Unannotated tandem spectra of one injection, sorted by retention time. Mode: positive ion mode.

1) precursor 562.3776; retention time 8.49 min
{"mzs": [89.0614,133.0875,144.0797,177.1136,207.1392,337.1043,367.1177,559.4245,560.4289,562.3771], "intensities": [0.048,0.045,0.017,0.025,0.038,0.016,0.018,0.105,0.042,1.000]}

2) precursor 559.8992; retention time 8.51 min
{"mzs": [89.0611,102.0673,133.0867,144.0799,166.0923,177.1140,188.1036,207.1381,333.1958,377.2188], "intensities": [0.845,0.221,0.512,0.507,0.417,1.000,0.268,0.367,0.265,0.310]}

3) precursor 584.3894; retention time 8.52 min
{"mzs": [89.0617,125.0013,133.0891,177.1148,267.1595,323.0908,489.3445,558.0262,581.4001,584.3906], "intensities": [0.039,0.064,0.036,0.055,0.040,0.036,0.059,0.044,0.041,1.000]}

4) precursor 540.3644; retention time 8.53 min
{"mzs": [89.0602,125.0001,133.0878,177.1132,323.0862,337.1125,367.1159,401.2913,537.3608,540.3633], "intensities": [0.056,0.026,0.052,0.038,0.028,0.027,0.024,0.026,0.025,1.000]}

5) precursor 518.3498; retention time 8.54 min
{"mzs": [89.0611,133.0867,144.0792,166.0926,177.1146,333.1931,515.3431,515.3983,516.3950,518.3497], "intensities": [0.084,0.091,0.036,0.032,0.040,0.033,0.039,0.104,0.040,1.000]}

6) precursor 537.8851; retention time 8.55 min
{"mzs": [89.0600,133.0877,144.0770,177.1160,337.1073,367.1175,411.1413,455.1755,499.1890,535.3711], "intensities": [0.449,1.000,0.477,0.740,0.389,0.562,0.417,0.597,0.316,0.347]}

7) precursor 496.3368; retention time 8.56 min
{"mzs": [89.0602,133.0879,144.0791,177.1148,333.1939,377.2246,493.3251,493.8336,494.5740,496.3356], "intensities": [0.043,0.046,0.056,0.046,0.038,0.041,0.026,0.030,0.046,1.000]}

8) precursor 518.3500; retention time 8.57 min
{"mzs": [89.0596,133.0869,144.0775,309.2824,337.1100,401.2951,515.3525,515.3932,516.3588,518.3478], "intensities": [0.090,0.075,0.040,0.085,0.042,0.035,0.065,0.161,0.080,1.000]}

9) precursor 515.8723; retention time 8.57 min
{"mzs": [133.0855,289.1643,513.3595], "intensities": [1.000,0.919,0.794]}

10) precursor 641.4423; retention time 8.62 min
{"mzs": [117.0906,325.2026,326.2051,337.1074,338.1109,389.2617,563.3773,621.4196,639.4339,641.4434], "intensities": [0.021,0.107,0.014,0.109,0.017,0.015,0.018,0.024,0.013,1.000]}

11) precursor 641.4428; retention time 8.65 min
{"mzs": [117.0939,169.0275,313.2037,325.2012,326.2084,337.1087,389.2493,505.3407,621.4217,641.4445], "intensities": [0.032,0.019,0.019,0.116,0.020,0.096,0.020,0.020,0.021,1.000]}

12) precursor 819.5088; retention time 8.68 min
{"mzs": [89.0610,133.0864,184.0753,257.0812,337.1055,365.1416,817.5861,819.5052], "intensities": [0.012,0.015,0.021,0.011,0.022,0.019,0.014,1.000]}

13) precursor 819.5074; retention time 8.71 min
{"mzs": [85.0998,133.0875,169.0259,184.0753,337.1075,365.1454,481.3548,817.5094,817.5842,819.5074], "intensities": [0.016,0.012,0.017,0.020,0.025,0.014,0.012,0.013,0.022,1.000]}

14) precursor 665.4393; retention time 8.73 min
{"mzs": [279.0671,313.2352,337.1033,357.2729,358.2696,365.1403,661.4979,662.4951,663.4872,665.4451], "intensities": [0.077,0.055,0.047,0.070,0.059,0.073,0.079,0.348,0.140,1.000]}

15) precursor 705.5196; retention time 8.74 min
{"mzs": [323.0960,337.1089,365.1400,366.1407,401.2910,703.4470,703.9384,705.5231], "intensities": [0.048,0.051,1.000,0.173,0.078,0.089,0.056,0.533]}

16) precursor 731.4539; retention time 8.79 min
{"mzs": [133.0872,184.0757,337.1115,729.4636,729.5216,731.4515], "intensities": [0.036,0.118,0.047,0.022,0.078,1.000]}

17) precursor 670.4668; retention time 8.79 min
{"mzs": [117.0908,175.1347,325.2011,337.1065,365.1405,447.3004,667.4519,667.5186,668.5236,670.4645], "intensities": [0.030,0.031,0.020,0.020,0.037,0.018,0.035,0.062,0.026,1.000]}

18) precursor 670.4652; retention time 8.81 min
{"mzs": [117.0915,175.1340,325.1992,365.1410,389.2585,563.3852,667.4597,667.5198,668.5226,670.4657], "intensities": [0.035,0.028,0.016,0.022,0.019,0.015,0.035,0.061,0.022,1.000]}

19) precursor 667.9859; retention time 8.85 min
{"mzs": [117.0925,157.1059,175.1364,325.2033,365.1450,389.2569,447.3016,505.3380,665.4462,666.4442], "intensities": [0.207,0.240,0.232,0.177,0.223,0.264,0.255,0.221,1.000,0.573]}

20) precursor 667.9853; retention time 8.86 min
{"mzs": [117.0922,175.1327,186.1258,337.1071,357.2650,365.1410,447.2982,505.3437,665.4438,666.4492], "intensities": [0.274,0.187,0.193,0.256,0.231,0.231,0.317,0.262,1.000,0.445]}

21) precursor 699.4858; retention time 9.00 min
{"mzs": [117.0936,175.1346,184.0750,186.1268,337.1075,389.2516,447.2897,505.3430,563.3794,699.4861], "intensities": [0.028,0.033,0.031,0.016,0.028,0.020,0.028,0.024,0.018,1.000]}

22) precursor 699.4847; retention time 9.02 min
{"mzs": [117.0922,175.1330,184.0756,313.2052,331.2133,389.2506,447.2969,505.3332,621.4241,699.4838], "intensities": [0.027,0.021,0.031,0.016,0.016,0.027,0.034,0.017,0.022,1.000]}

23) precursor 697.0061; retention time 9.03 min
{"mzs": [117.0927,157.1049,175.1361,233.1752,337.1082,389.2521,447.2983,505.3389,563.3858,621.4288], "intensities": [1.000,0.378,0.792,0.384,0.404,0.380,0.613,0.512,0.358,0.486]}

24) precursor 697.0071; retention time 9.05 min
{"mzs": [117.0912,157.1050,175.1351,186.1246,233.1758,389.2581,447.2988,505.3455,563.3795,679.4662], "intensities": [1.000,0.437,0.701,0.329,0.332,0.737,0.854,0.386,0.322,0.372]}

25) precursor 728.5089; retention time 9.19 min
{"mzs": [175.1336,389.2564,447.2967,505.3408,724.9869,725.4924,725.8401,726.1772,726.5097,728.5066], "intensities": [0.029,0.029,0.032,0.025,0.032,0.067,0.074,0.033,0.044,1.000]}

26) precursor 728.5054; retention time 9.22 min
{"mzs": [117.0914,175.1355,389.2553,447.2964,505.3466,563.3842,725.4973,725.8369,726.1727,728.5059], "intensities": [0.041,0.029,0.032,0.028,0.024,0.029,0.043,0.043,0.030,1.000]}

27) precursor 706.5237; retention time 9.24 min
{"mzs": [87.0448,108.0862,117.0919,157.1225,175.1352,184.0748,233.1772,337.1066,365.1389,366.1437], "intensities": [0.087,0.164,0.224,0.093,0.150,0.122,0.115,0.096,1.000,0.202]}

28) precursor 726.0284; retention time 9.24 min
{"mzs": [117.0904,175.1338,186.1259,389.2562,447.2978,505.3408,621.4279,679.4630,723.3991,724.4728], "intensities": [0.822,0.749,0.401,0.676,1.000,0.926,0.552,0.416,0.440,0.631]}

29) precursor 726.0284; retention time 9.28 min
{"mzs": [117.0921,157.1047,175.1349,186.1280,337.1068,389.2527,447.2958,505.3388,563.3825,621.4289], "intensities": [0.706,0.411,0.563,0.455,1.000,0.667,0.696,0.578,0.575,0.510]}

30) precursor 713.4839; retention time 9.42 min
{"mzs": [87.0442,108.0869,117.0917,175.1330,337.1072,506.3508,563.3851,621.4218,679.4597,713.4805], "intensities": [0.100,0.042,0.098,0.050,0.088,0.040,0.044,0.044,0.040,1.000]}

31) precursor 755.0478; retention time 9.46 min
{"mzs": [115.0757,117.0914,175.1342,233.1786,389.2545,447.2942,505.3391,563.3792,621.4247,679.4715], "intensities": [0.455,0.931,0.950,0.567,0.952,0.862,1.000,0.639,0.584,0.654]}

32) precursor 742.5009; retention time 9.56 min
{"mzs": [87.0439,115.0767,117.0918,184.0744,337.1052,389.2528,621.4284,719.9919,737.5049,742.5032], "intensities": [0.029,0.049,0.025,0.036,0.047,0.024,0.026,0.029,0.024,1.000]}

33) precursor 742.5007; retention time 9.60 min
{"mzs": [87.0418,337.1076,338.1176,365.1402,417.2513,505.3361,621.4175,679.4760,719.5051,742.5016], "intensities": [0.040,0.069,0.028,0.029,0.028,0.041,0.027,0.034,0.068,1.000]}

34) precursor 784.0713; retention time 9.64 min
{"mzs": [117.0915,175.1337,186.1253,233.1746,389.2536,447.2953,505.3382,563.3798,621.4236,737.5081], "intensities": [1.000,0.594,0.519,0.551,0.563,0.754,0.587,0.663,0.587,0.626]}

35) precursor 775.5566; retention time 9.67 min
{"mzs": [115.0757,117.0917,175.1346,233.1766,389.2550,447.2948,505.3383,563.3825,621.4246,679.4685], "intensities": [0.579,1.000,0.568,0.464,0.615,0.636,0.577,0.595,0.513,0.482]}

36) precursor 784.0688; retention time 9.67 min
{"mzs": [117.0924,157.1248,175.1341,186.1252,389.2553,447.2943,505.3379,563.3799,679.4666,737.5026], "intensities": [0.820,0.743,0.951,0.635,0.934,0.996,1.000,0.883,0.758,0.628]}

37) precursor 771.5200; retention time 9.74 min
{"mzs": [115.0747,117.0913,157.1215,337.1059,447.2976,505.3405,619.4073,621.4218,737.5068,771.5220], "intensities": [0.077,0.107,0.049,0.064,0.078,0.054,0.056,0.047,0.061,1.000]}

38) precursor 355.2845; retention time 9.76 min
{"mzs": [115.9660,202.8766,355.2851], "intensities": [0.056,0.050,1.000]}

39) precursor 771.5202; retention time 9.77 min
{"mzs": [87.0445,117.0910,175.1344,337.1111,447.2967,505.3367,563.3845,621.4251,679.4657,771.5214], "intensities": [0.080,0.101,0.055,0.041,0.044,0.056,0.046,0.033,0.034,1.000]}

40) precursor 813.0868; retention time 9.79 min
{"mzs": [117.0906,175.1334,215.1482,233.1759,337.1111,447.2893,505.3423,563.3749,621.4207,679.4662], "intensities": [0.676,0.821,0.642,0.584,0.723,1.000,0.983,0.537,0.787,0.743]}

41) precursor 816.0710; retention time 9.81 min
{"mzs": [117.0924,157.1254,175.1349,186.1271,389.2490,447.2972,505.3398,679.4666,814.5574,816.0698], "intensities": [0.045,0.038,0.044,0.044,0.047,0.041,0.039,0.042,0.058,1.000]}

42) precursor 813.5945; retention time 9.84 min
{"mzs": [117.0934,175.1345,337.1052,389.2522,447.2940,505.3376,563.3847,621.4241,679.4626,737.5039], "intensities": [0.594,0.558,0.532,0.760,1.000,0.747,0.507,0.727,0.788,0.660]}

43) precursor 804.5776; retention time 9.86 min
{"mzs": [115.0767,117.0916,175.1349,389.2536,447.2941,505.3381,563.3796,621.4234,679.4623,737.5106], "intensities": [0.451,1.000,0.777,0.676,0.773,0.838,0.604,0.536,0.497,0.382]}

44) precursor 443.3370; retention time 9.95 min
{"mzs": [177.0302,179.0589,259.0352,315.0995,389.1723,441.3220,443.3372], "intensities": [0.038,0.054,0.098,0.046,0.056,0.048,1.000]}

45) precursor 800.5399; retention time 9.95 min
{"mzs": [87.0433,99.0815,117.0919,175.1333,200.1238,337.1054,505.3364,679.4686,737.4998,800.5422], "intensities": [0.061,0.083,0.128,0.091,0.058,0.076,0.063,0.060,0.070,1.000]}

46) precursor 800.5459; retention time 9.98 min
{"mzs": [87.0457,117.0908,157.1202,175.1362,337.1087,365.1411,505.3354,777.5431,796.5704,800.5422], "intensities": [0.100,0.129,0.080,0.123,0.065,0.057,0.080,0.064,0.069,1.000]}

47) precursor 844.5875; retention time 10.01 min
{"mzs": [99.0804,117.0904,175.1337,186.1243,337.1096,389.2527,505.3387,563.3772,621.4260,844.5896], "intensities": [0.044,0.053,0.045,0.066,0.052,0.044,0.068,0.069,0.053,1.000]}

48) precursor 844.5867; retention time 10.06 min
{"mzs": [117.0906,157.1040,389.2522,447.2947,505.3377,563.3794,621.4181,679.4622,737.4988,844.5893], "intensities": [0.042,0.044,0.043,0.047,0.046,0.050,0.047,0.039,0.034,1.000]}

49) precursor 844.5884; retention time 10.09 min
{"mzs": [117.0918,175.1345,186.1246,389.2513,447.2962,505.3351,563.3785,621.4224,679.4619,844.5900], "intensities": [0.049,0.034,0.056,0.034,0.069,0.051,0.050,0.065,0.041,1.000]}

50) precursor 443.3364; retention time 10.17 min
{"mzs": [179.0697,259.0385,315.1030,389.1823,443.3374], "intensities": [0.079,0.063,0.046,0.044,1.000]}

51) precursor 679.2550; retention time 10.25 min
{"mzs": [337.1071,338.1086,365.1380,366.1411], "intensities": [0.440,0.090,1.000,0.214]}

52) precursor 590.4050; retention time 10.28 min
{"mzs": [174.0715,203.0943,249.0651,313.2010,389.2536,438.2908,447.2964,505.3353,563.3818,590.4041], "intensities": [0.057,0.037,0.034,0.031,0.042,0.031,0.051,0.041,0.034,1.000]}

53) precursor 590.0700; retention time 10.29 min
{"mzs": [157.1042,174.0732,175.0718,204.0930,232.1145,307.1046,389.2506,505.3385,563.3822,590.0689], "intensities": [0.031,0.057,0.032,0.034,0.033,0.039,0.052,0.045,0.045,1.000]}

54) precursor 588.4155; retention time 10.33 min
{"mzs": [155.0806,174.0736,203.0947,232.1109,249.0633,447.2966,505.3381,558.0195,563.3763,586.0535], "intensities": [0.472,0.507,1.000,0.417,0.389,0.306,0.310,0.498,0.343,0.375]}

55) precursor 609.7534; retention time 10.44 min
{"mzs": [174.0747,232.1104,380.2532,409.2692,438.2881,447.2914,467.3140,496.3376,505.3307,609.7511], "intensities": [0.032,0.033,0.032,0.030,0.038,0.074,0.037,0.029,0.055,1.000]}

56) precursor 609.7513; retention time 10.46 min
{"mzs": [115.0774,117.0915,232.1155,313.2005,389.2531,438.2865,447.2941,505.3419,563.3776,609.7522], "intensities": [0.025,0.032,0.036,0.025,0.042,0.029,0.064,0.044,0.040,1.000]}

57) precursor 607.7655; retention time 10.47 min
{"mzs": [117.0920,351.2295,380.2489,389.2513,409.2706,438.7948,447.2946,467.3095,505.3406,563.3834], "intensities": [0.837,0.500,0.502,1.000,0.581,0.545,0.891,0.457,0.894,0.598]}

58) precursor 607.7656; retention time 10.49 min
{"mzs": [117.0915,175.1344,186.1248,232.1124,371.2429,389.2570,409.2701,447.2932,505.3326,563.3818], "intensities": [0.600,0.516,0.482,0.565,0.717,1.000,0.636,0.977,0.921,0.816]}

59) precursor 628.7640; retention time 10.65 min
{"mzs": [117.0917,389.2536,409.2720,438.2936,447.2953,467.3091,505.3362,563.3743,621.4249,628.7650], "intensities": [0.045,0.074,0.049,0.051,0.066,0.061,0.058,0.081,0.057,1.000]}

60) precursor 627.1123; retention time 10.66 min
{"mzs": [117.0919,389.2510,447.2943,496.3355,505.3306,563.3774,623.0378,623.9743,624.0366,625.0376], "intensities": [0.088,0.081,0.158,0.070,0.101,0.114,0.074,0.077,1.000,0.136]}

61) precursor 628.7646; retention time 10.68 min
{"mzs": [117.0917,175.1340,380.2517,389.2505,438.2883,447.2953,505.3376,563.3763,621.4197,628.7640], "intensities": [0.055,0.048,0.050,0.096,0.047,0.075,0.047,0.073,0.072,1.000]}

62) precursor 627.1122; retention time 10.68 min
{"mzs": [380.2498,389.2567,409.2703,438.2898,447.2953,505.3365,621.4161,623.0351,624.0372,625.0404], "intensities": [0.101,0.110,0.102,0.110,0.180,0.152,0.154,0.119,1.000,0.151]}

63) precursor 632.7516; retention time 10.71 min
{"mzs": [209.0310,307.1051,447.2924,563.3770,621.4199,629.0991,629.4325,629.7671,630.1066,630.4348], "intensities": [0.055,0.056,0.048,0.057,0.058,0.441,1.000,0.490,0.148,0.059]}

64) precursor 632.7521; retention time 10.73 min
{"mzs": [174.0731,232.1146,307.1060,365.1478,505.3371,563.3759,629.0984,629.4334,629.7680,630.1005], "intensities": [0.076,0.066,0.066,0.054,0.062,0.056,0.393,1.000,0.538,0.132]}

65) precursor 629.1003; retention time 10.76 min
{"mzs": [117.0903,174.0731,389.2540,409.2718,438.2906,447.2970,505.3376,563.3781,621.4213,629.0984], "intensities": [0.044,0.051,0.068,0.046,0.049,0.083,0.067,0.058,0.054,1.000]}

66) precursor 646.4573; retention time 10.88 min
{"mzs": [117.0911,313.2034,337.1058,389.2550,409.2694,438.2908,447.2968,467.3074,505.3366,621.4319], "intensities": [0.233,0.203,1.000,0.314,0.176,0.254,0.256,0.178,0.262,0.262]}

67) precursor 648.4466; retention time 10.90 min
{"mzs": [117.0903,337.1055,338.1090,389.2543,409.2710,438.2899,447.2907,467.3111,505.3367,648.4460], "intensities": [0.069,0.474,0.094,0.093,0.071,0.062,0.087,0.065,0.088,1.000]}

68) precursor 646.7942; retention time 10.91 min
{"mzs": [117.0919,157.1065,337.1066,389.2509,409.2713,438.2900,447.2935,505.3382,563.3791,621.4200], "intensities": [0.272,0.262,1.000,0.390,0.344,0.381,0.454,0.526,0.409,0.426]}

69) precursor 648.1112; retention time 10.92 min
{"mzs": [117.0904,337.1070,389.2546,438.2909,447.2938,467.3117,505.3397,563.3793,621.4187,648.1124], "intensities": [0.083,0.369,0.084,0.086,0.083,0.094,0.093,0.078,0.121,1.000]}

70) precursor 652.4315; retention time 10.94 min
{"mzs": [203.0939,209.0330,249.0640,337.1062,338.1089,365.1473,539.2755,648.7817,649.1144,649.4484], "intensities": [0.065,0.055,0.058,1.000,0.203,0.045,0.049,0.316,0.520,0.201]}

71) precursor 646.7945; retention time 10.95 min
{"mzs": [117.0908,175.1339,186.1245,337.1065,389.2535,438.2917,447.2940,505.3388,563.3741,621.4219], "intensities": [0.429,0.513,0.424,1.000,0.542,0.731,0.807,0.609,0.672,0.631]}

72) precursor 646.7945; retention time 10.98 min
{"mzs": [337.1061,380.2495,389.2505,409.2695,438.2914,447.2929,467.3107,505.3344,563.3763,621.4203], "intensities": [1.000,0.748,0.811,0.686,0.553,0.949,0.712,0.846,0.771,0.771]}

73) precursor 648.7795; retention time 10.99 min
{"mzs": [337.1075,380.2495,389.2532,409.2696,447.2946,467.3122,505.3365,563.3785,621.4221,648.7797], "intensities": [0.293,0.085,0.112,0.095,0.128,0.088,0.101,0.088,0.110,1.000]}

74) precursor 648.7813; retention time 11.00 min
{"mzs": [337.1076,380.2484,389.2517,409.2710,438.2885,447.2941,505.3368,563.3790,621.4216,648.7814], "intensities": [0.284,0.108,0.112,0.099,0.121,0.117,0.135,0.119,0.152,1.000]}

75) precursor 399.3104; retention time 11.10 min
{"mzs": [105.0318,115.9638,117.9605,133.9776,397.2990,399.3103], "intensities": [0.032,0.104,0.040,0.041,0.024,1.000]}

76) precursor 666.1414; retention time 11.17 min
{"mzs": [117.0895,175.1336,380.2500,389.2523,438.2918,447.2904,467.3107,505.3390,563.3771,621.4216], "intensities": [0.765,0.563,0.618,0.588,0.613,1.000,0.543,0.625,0.683,0.685]}

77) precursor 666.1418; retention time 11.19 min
{"mzs": [380.2449,389.2514,409.2673,438.2894,447.2961,467.3110,496.3352,505.3366,563.3792,621.4201], "intensities": [0.560,0.635,0.557,0.600,1.000,0.669,0.490,0.798,0.581,0.766]}

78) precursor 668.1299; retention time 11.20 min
{"mzs": [117.0914,380.2483,389.2564,409.2671,438.2888,447.2930,505.3372,563.3804,621.4236,668.1287], "intensities": [0.083,0.106,0.106,0.117,0.108,0.162,0.098,0.116,0.138,1.000]}

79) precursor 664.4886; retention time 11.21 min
{"mzs": [117.0919,380.2485,389.2509,409.2707,447.2949,467.3101,496.3310,505.3397,563.3783,621.4196], "intensities": [0.615,0.596,0.750,0.545,1.000,0.519,0.508,0.861,0.669,0.803]}

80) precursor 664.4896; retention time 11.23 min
{"mzs": [117.0909,175.1336,380.2486,389.2527,409.2667,438.2902,447.2951,505.3376,563.3784,621.4199], "intensities": [0.676,0.493,0.570,0.562,0.721,0.491,1.000,0.719,0.576,0.702]}

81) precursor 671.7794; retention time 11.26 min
{"mzs": [174.0722,203.0945,209.0322,232.1142,621.4147,667.7957,668.1290,668.4600,668.7950,669.1342], "intensities": [0.133,0.120,0.082,0.115,0.091,0.116,1.000,0.754,0.359,0.081]}

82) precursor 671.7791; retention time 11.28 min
{"mzs": [203.0929,232.1140,247.0481,563.3830,621.4156,667.7936,668.1284,668.4630,668.7979,669.1292], "intensities": [0.107,0.083,0.071,0.073,0.081,0.115,1.000,0.713,0.314,0.143]}

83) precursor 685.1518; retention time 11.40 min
{"mzs": [117.0923,175.1339,380.7532,389.2556,438.2885,438.7880,447.2940,467.3126,496.3312,621.4188], "intensities": [0.716,0.614,0.469,1.000,0.547,0.484,0.721,0.571,0.599,0.547]}

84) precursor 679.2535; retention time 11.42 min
{"mzs": [117.0917,175.1335,337.1060,338.1106,365.1383,366.1418,409.2729,505.3433,676.7894,677.1314], "intensities": [0.052,0.066,0.545,0.124,1.000,0.229,0.053,0.055,0.076,0.057]}

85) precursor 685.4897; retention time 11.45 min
{"mzs": [117.0905,175.1329,380.2465,389.2527,438.2891,447.2932,467.3112,496.3320,621.4207,679.4612], "intensities": [1.000,0.626,0.606,0.571,0.641,0.928,0.764,0.564,0.727,0.598]}

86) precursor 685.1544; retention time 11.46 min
{"mzs": [117.0910,380.2498,389.2508,438.2883,447.2942,467.3087,505.3372,563.3750,621.4180,679.4600], "intensities": [0.579,0.717,0.742,0.578,0.643,0.657,0.708,0.869,0.646,1.000]}

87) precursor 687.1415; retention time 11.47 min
{"mzs": [389.2470,438.2899,447.2917,467.3142,496.3321,505.3371,563.3812,621.4201,679.4625,687.1417], "intensities": [0.063,0.075,0.118,0.091,0.059,0.080,0.076,0.088,0.074,1.000]}

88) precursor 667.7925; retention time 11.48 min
{"mzs": [108.0871,117.0909,175.1316,233.1829,389.2511,409.2779,447.2987,505.3384,563.3883,667.7938], "intensities": [0.090,0.117,0.089,0.077,0.075,0.076,0.111,0.122,0.121,1.000]}

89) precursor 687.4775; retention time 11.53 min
{"mzs": [389.2533,409.2661,438.2911,447.2934,467.3126,496.3323,505.3367,621.4229,679.4637,687.4744], "intensities": [0.111,0.124,0.131,0.112,0.113,0.109,0.099,0.096,0.111,1.000]}

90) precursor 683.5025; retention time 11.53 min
{"mzs": [117.0905,389.2516,409.2704,438.2903,447.2933,467.3106,505.3347,563.3768,621.4141,679.4638], "intensities": [0.954,0.766,0.650,0.870,1.000,0.651,0.900,0.790,0.647,0.657]}

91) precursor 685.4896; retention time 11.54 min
{"mzs": [117.0905,389.2514,409.2684,438.2904,447.2948,467.3099,505.3351,563.3734,621.4207,679.4615], "intensities": [0.682,0.709,0.721,0.709,1.000,0.815,0.892,0.618,0.880,0.840]}

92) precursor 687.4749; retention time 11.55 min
{"mzs": [117.0916,389.2528,409.2692,438.2906,447.2928,505.3346,563.3787,621.4196,679.4645,687.4752], "intensities": [0.089,0.113,0.123,0.123,0.130,0.105,0.097,0.111,0.098,1.000]}

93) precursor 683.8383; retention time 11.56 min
{"mzs": [117.0917,380.2478,409.2692,438.2909,447.2921,467.3110,496.3354,505.3351,563.3773,679.4632], "intensities": [0.833,0.604,0.976,1.000,0.922,0.733,0.577,0.730,0.627,0.787]}

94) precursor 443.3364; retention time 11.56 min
{"mzs": [105.0356,179.0701,259.0388,315.0968,333.1111,343.1704,389.1733,441.3213,443.3358], "intensities": [0.039,0.113,0.048,0.160,0.140,0.045,0.231,0.059,1.000]}

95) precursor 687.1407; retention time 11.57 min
{"mzs": [380.2470,389.2536,409.2693,438.2895,447.2939,467.3092,563.3795,621.4200,679.4623,687.1411], "intensities": [0.066,0.069,0.076,0.087,0.100,0.067,0.065,0.071,0.082,1.000]}

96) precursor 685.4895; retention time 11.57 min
{"mzs": [117.0906,389.2533,409.2682,438.2861,447.2943,467.3131,505.3380,563.3769,621.4199,679.4666], "intensities": [0.745,0.847,0.689,0.847,1.000,0.785,0.757,0.943,0.894,0.884]}

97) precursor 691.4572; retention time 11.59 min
{"mzs": [174.0745,204.0930,209.0312,261.1372,307.1073,621.4282,687.4742,687.8083,688.1431,688.4769], "intensities": [0.145,0.124,0.118,0.145,0.125,0.112,0.171,1.000,0.695,0.309]}

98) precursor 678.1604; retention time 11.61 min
{"mzs": [117.0910,337.1052,365.1378,366.1389,409.2704,438.2892,467.3112,496.3328,496.8366,505.3327], "intensities": [0.149,0.579,1.000,0.229,0.134,0.178,0.127,0.141,0.118,0.118]}

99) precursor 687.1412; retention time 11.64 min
{"mzs": [380.2483,389.2528,409.2681,438.2899,447.2925,467.3116,505.3368,621.4205,679.4641,687.1411], "intensities": [0.054,0.067,0.060,0.064,0.086,0.052,0.066,0.057,0.082,1.000]}

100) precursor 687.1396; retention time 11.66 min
{"mzs": [117.0910,380.2475,409.2711,438.2878,467.3110,505.3370,563.3808,621.4161,679.4625,687.1406], "intensities": [0.061,0.066,0.060,0.070,0.058,0.061,0.069,0.063,0.060,1.000]}

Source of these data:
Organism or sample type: Homo sapiens
Acquired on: maXis
Preparation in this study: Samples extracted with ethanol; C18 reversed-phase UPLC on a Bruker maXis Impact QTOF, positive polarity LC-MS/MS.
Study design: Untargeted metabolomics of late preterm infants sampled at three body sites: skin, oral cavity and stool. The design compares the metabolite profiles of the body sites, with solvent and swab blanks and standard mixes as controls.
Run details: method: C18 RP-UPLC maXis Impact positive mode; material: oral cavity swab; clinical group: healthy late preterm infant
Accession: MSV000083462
